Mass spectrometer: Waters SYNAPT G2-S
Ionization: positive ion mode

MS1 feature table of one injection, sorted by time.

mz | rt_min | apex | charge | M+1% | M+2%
818.598 | 9.11 | 6.0e2 | 1 | 41 | -
280.096 | 9.11 | 5.1e2 | - | - | -
864.674 | 9.12 | 1.6e3 | - | - | -
458.471 | 9.12 | 7.6e2 | - | - | -
395.205 | 9.12 | 7.1e2 | - | - | -
466.374 | 9.12 | 5.7e2 | - | - | -
489.286 | 9.12 | 5.5e2 | - | - | -
506.317 | 9.12 | 5.4e2 | - | - | -
598.628 | 9.14 | 3.9e3 | 1 | 43 | 12
451.303 | 9.14 | 5.2e2 | - | - | -
952.734 | 9.14 | 5.0e2 | - | - | -
578.663 | 9.14 | 4.6e2 | - | - | -
744.583 | 9.14 | 4.4e2 | - | - | -
357.208 | 9.17 | 1.8e3 | - | - | -
908.701 | 9.17 | 1.1e3 | 1 | 60 | -
818.606 | 9.17 | 6.1e2 | 1 | 40 | -
645.462 | 9.17 | 5.3e2 | - | - | -
325.271 | 9.19 | 2.7e3 | 1 | 19 | -
788.579 | 9.19 | 4.5e2 | - | - | -
522.384 | 9.19 | 4.2e2 | - | - | -
864.677 | 9.20 | 1.6e3 | 1 | 47 | -
539.378 | 9.20 | 6.6e2 | - | - | -
371.126 | 9.20 | 6.6e2 | - | - | -
575.102 | 9.20 | 5.5e2 | - | - | -
788.569 | 9.22 | 1.4e3 | 1 | 56 | -
832.597 | 9.22 | 7.5e2 | - | - | -
481.314 | 9.22 | 5.0e2 | - | - | -
387.100 | 9.22 | 4.6e2 | - | - | -
716.551 | 9.24 | 2.5e3 | 1 | 37 | 13
744.545 | 9.24 | 2.1e3 | 1 | 33 | -
381.276 | 9.24 | 1.3e3 | - | - | -
760.571 | 9.24 | 1.1e3 | 1 | 68 | -
401.237 | 9.24 | 8.7e2 | 1 | 26 | -
441.320 | 9.24 | 6.3e2 | - | - | -
577.335 | 9.24 | 5.0e2 | - | - | -
355.152 | 9.24 | 4.7e2 | - | - | -
745.562 | 9.24 | 4.2e2 | - | - | -
672.524 | 9.26 | 3.7e3 | - | - | -
700.519 | 9.26 | 2.4e3 | 1 | 38 | 17
612.467 | 9.26 | 2.2e3 | 1 | 26 | -
656.493 | 9.26 | 2.1e3 | 1 | 37 | -
846.651 | 9.26 | 1.1e3 | 1 | 58 | -
595.441 | 9.26 | 8.5e2 | - | - | -
865.684 | 9.26 | 7.0e2 | - | - | -
946.668 | 9.26 | 7.0e2 | - | - | -
545.342 | 9.26 | 6.4e2 | - | - | -
628.498 | 9.27 | 5.3e3 | 1 | 41 | -
814.587 | 9.27 | 4.1e3 | 1 | 49 | 17
858.613 | 9.27 | 2.8e3 | 1 | 62 | 13
902.641 | 9.27 | 1.5e3 | 1 | 34 | -
573.398 | 9.27 | 1.0e3 | 1 | 38 | -
529.370 | 9.27 | 1.0e3 | - | - | -
568.442 | 9.27 | 8.9e2 | - | - | -
794.636 | 9.27 | 8.6e2 | - | - | -
589.371 | 9.27 | 7.6e2 | - | - | -
820.553 | 9.27 | 4.3e2 | - | - | -
770.561 | 9.29 | 6.3e3 | 1 | 42 | 12
584.473 | 9.29 | 6.0e3 | - | - | -
250.178 | 9.29 | 1.3e3 | - | - | -
283.264 | 9.29 | 9.6e2 | - | - | -
551.416 | 9.29 | 7.7e2 | - | - | -
821.653 | 9.29 | 7.6e2 | - | - | -
791.489 | 9.29 | 7.1e2 | 1 | 56 | -
794.633 | 9.29 | 6.6e2 | - | - | -
266.172 | 9.29 | 6.3e2 | - | - | -
550.428 | 9.29 | 5.5e2 | 1 | 45 | -
633.396 | 9.29 | 5.2e2 | - | - | -
362.303 | 9.29 | 4.2e2 | - | - | -
726.535 | 9.31 | 7.4e3 | 1 | 43 | 16
496.420 | 9.31 | 6.8e3 | 1 | 30 | -
540.445 | 9.31 | 4.5e3 | - | - | -
479.394 | 9.31 | 1.7e3 | 1 | 31 | -
511.360 | 9.31 | 1.2e3 | 1 | 30 | -
747.465 | 9.31 | 9.4e2 | 1 | 55 | -
489.288 | 9.31 | 5.9e2 | - | - | -
636.475 | 9.31 | 4.3e2 | 1 | 61 | -
391.341 | 9.32 | 9.2e3 | 1 | 27 | -
682.509 | 9.32 | 9.1e3 | 1 | 35 | 9
638.483 | 9.32 | 6.4e3 | 1 | 35 | 11
435.368 | 9.32 | 4.3e3 | - | - | -
555.387 | 9.32 | 3.5e3 | 1 | 26 | -
594.457 | 9.32 | 3.3e3 | 1 | 40 | 11
452.394 | 9.32 | 3.2e3 | - | - | -
599.412 | 9.32 | 2.9e3 | 1 | 24 | -
325.271 | 9.32 | 2.9e3 | - | - | -
347.315 | 9.32 | 2.8e3 | - | - | -
369.298 | 9.32 | 2.5e3 | - | - | -
309.279 | 9.32 | 2.5e3 | 1 | 29 | -
425.410 | 9.32 | 1.8e3 | - | - | -
571.358 | 9.32 | 1.6e3 | - | - | -
151.097 | 9.32 | 1.6e3 | - | - | -
533.403 | 9.32 | 1.6e3 | 1 | 32 | -
385.272 | 9.32 | 1.5e3 | - | - | -
665.482 | 9.32 | 1.3e3 | 1 | 52 | -
643.440 | 9.32 | 1.2e3 | - | - | -
133.086 | 9.32 | 9.3e2 | - | - | -
415.154 | 9.32 | 6.7e2 | - | - | -
709.510 | 9.32 | 5.9e2 | 1 | 62 | -
413.324 | 9.32 | 5.8e2 | - | - | -
577.431 | 9.34 | 2.8e3 | 1 | 32 | -
621.457 | 9.34 | 2.4e3 | 1 | 35 | -
615.386 | 9.34 | 2.4e3 | 1 | 30 | -
659.412 | 9.34 | 2.0e3 | 1 | 32 | 19
703.439 | 9.34 | 1.7e3 | 1 | 33 | 14
687.464 | 9.34 | 9.4e2 | - | - | -
297.240 | 9.34 | 7.0e2 | - | - | -
601.433 | 9.34 | 6.5e2 | - | - | -
473.302 | 9.34 | 4.9e2 | - | - | -
704.436 | 9.34 | 4.6e2 | 1 | 51 | -
368.425 | 9.36 | 6.9e3 | 1 | 29 | -
820.649 | 9.36 | 1.8e3 | - | - | -
732.509 | 9.36 | 8.6e2 | - | - | -
399.177 | 9.36 | 4.5e2 | - | - | -
469.350 | 9.38 | 5.0e2 | - | - | -
319.283 | 9.41 | 1.2e3 | - | - | -
644.492 | 9.41 | 8.3e2 | 1 | 35 | -
304.300 | 9.41 | 8.2e2 | - | - | -
904.689 | 9.41 | 7.1e2 | - | - | -
357.241 | 9.41 | 7.1e2 | - | - | -
357.146 | 9.41 | 5.8e2 | - | - | -
462.290 | 9.41 | 5.0e2 | - | - | -
363.310 | 9.44 | 4.0e3 | 1 | 27 | -
503.205 | 9.44 | 3.1e3 | - | - | -
407.336 | 9.44 | 3.0e3 | 1 | 25 | -
424.362 | 9.44 | 2.5e3 | 1 | 28 | -
445.292 | 9.44 | 2.2e3 | - | - | -
401.266 | 9.44 | 1.9e3 | - | - | -
793.594 | 9.44 | 1.8e3 | - | - | -
487.229 | 9.44 | 1.7e3 | - | - | -
355.284 | 9.44 | 1.6e3 | - | - | -
385.291 | 9.44 | 1.6e3 | - | - | -
489.318 | 9.44 | 1.4e3 | 1 | 22 | -
600.467 | 9.44 | 1.4e3 | 1 | 35 | -
380.336 | 9.44 | 1.4e3 | - | - | -
327.253 | 9.44 | 1.2e3 | - | - | -
459.178 | 9.44 | 1.1e3 | - | - | -
544.456 | 9.44 | 1.1e3 | - | - | -
473.345 | 9.44 | 1.0e3 | - | - | -
443.204 | 9.44 | 8.9e2 | - | - | -
341.266 | 9.44 | 8.7e2 | - | - | -
516.426 | 9.44 | 8.3e2 | - | - | -
533.342 | 9.44 | 7.7e2 | - | - | -
796.739 | 9.44 | 7.7e2 | - | - | -
665.422 | 9.44 | 7.5e2 | - | - | -
808.736 | 9.44 | 6.6e2 | - | - | -
688.519 | 9.44 | 5.4e2 | - | - | -
841.721 | 9.44 | 5.2e2 | - | - | -
236.167 | 9.44 | 5.1e2 | - | - | -
794.719 | 9.44 | 4.9e2 | - | - | -
815.566 | 9.44 | 4.6e2 | - | - | -
795.606 | 9.44 | 4.2e2 | - | - | -
782.721 | 9.44 | 4.2e2 | - | - | -
556.440 | 9.46 | 3.1e3 | 1 | 26 | -
547.231 | 9.46 | 2.4e3 | - | - | -
531.257 | 9.46 | 1.7e3 | - | - | -
549.412 | 9.46 | 1.3e3 | 1 | 45 | -
575.283 | 9.46 | 9.3e2 | - | - | -
700.522 | 9.46 | 4.4e2 | - | - | -
768.545 | 9.46 | 4.4e2 | - | - | -
829.723 | 9.46 | 4.3e2 | - | - | -
823.313 | 9.46 | 4.2e2 | - | - | -
512.415 | 9.47 | 3.6e3 | 1 | 26 | -
468.389 | 9.47 | 3.3e3 | - | - | -
556.442 | 9.47 | 1.9e3 | 1 | 42 | -
521.380 | 9.47 | 1.2e3 | - | - | -
451.363 | 9.47 | 1.1e3 | - | - | -
355.131 | 9.47 | 8.5e2 | - | - | -
565.378 | 9.47 | 6.9e2 | - | - | -
607.228 | 9.47 | 6.7e2 | - | - | -
495.388 | 9.47 | 6.7e2 | - | - | -
429.318 | 9.47 | 6.6e2 | - | - | -
538.429 | 9.47 | 5.1e2 | - | - | -
483.178 | 9.47 | 5.0e2 | - | - | -
506.317 | 9.47 | 5.0e2 | - | - | -
635.284 | 9.47 | 4.7e2 | - | - | -
831.688 | 9.47 | 4.5e2 | - | - | -
283.263 | 9.49 | 1.6e3 | - | - | -
818.617 | 9.49 | 9.4e2 | 1 | 36 | -
371.105 | 9.49 | 6.9e2 | - | - | -
465.319 | 9.49 | 6.5e2 | - | - | -
493.350 | 9.49 | 5.9e2 | - | - | -
774.594 | 9.51 | 1.3e3 | - | - | -
339.157 | 9.51 | 8.4e2 | - | - | -
750.609 | 9.51 | 7.1e2 | 1 | 37 | -
414.429 | 9.51 | 6.7e2 | - | - | -
439.424 | 9.51 | 6.1e2 | - | - | -
517.333 | 9.51 | 5.3e2 | - | - | -
724.522 | 9.51 | 4.6e2 | - | - | -
730.566 | 9.52 | 1.8e3 | 1 | 36 | -
843.687 | 9.52 | 4.5e2 | - | - | -
680.492 | 9.52 | 4.4e2 | - | - | -
686.541 | 9.54 | 1.8e3 | - | - | -
284.295 | 9.54 | 1.2e3 | - | - | -
533.311 | 9.54 | 5.8e2 | - | - | -
777.539 | 9.54 | 4.5e2 | - | - | -
642.514 | 9.56 | 1.9e3 | - | - | -
489.209 | 9.56 | 8.2e2 | - | - | -
733.516 | 9.56 | 7.8e2 | 1 | 42 | -
755.530 | 9.56 | 5.0e2 | - | - | -
554.461 | 9.58 | 2.8e3 | 1 | 34 | -
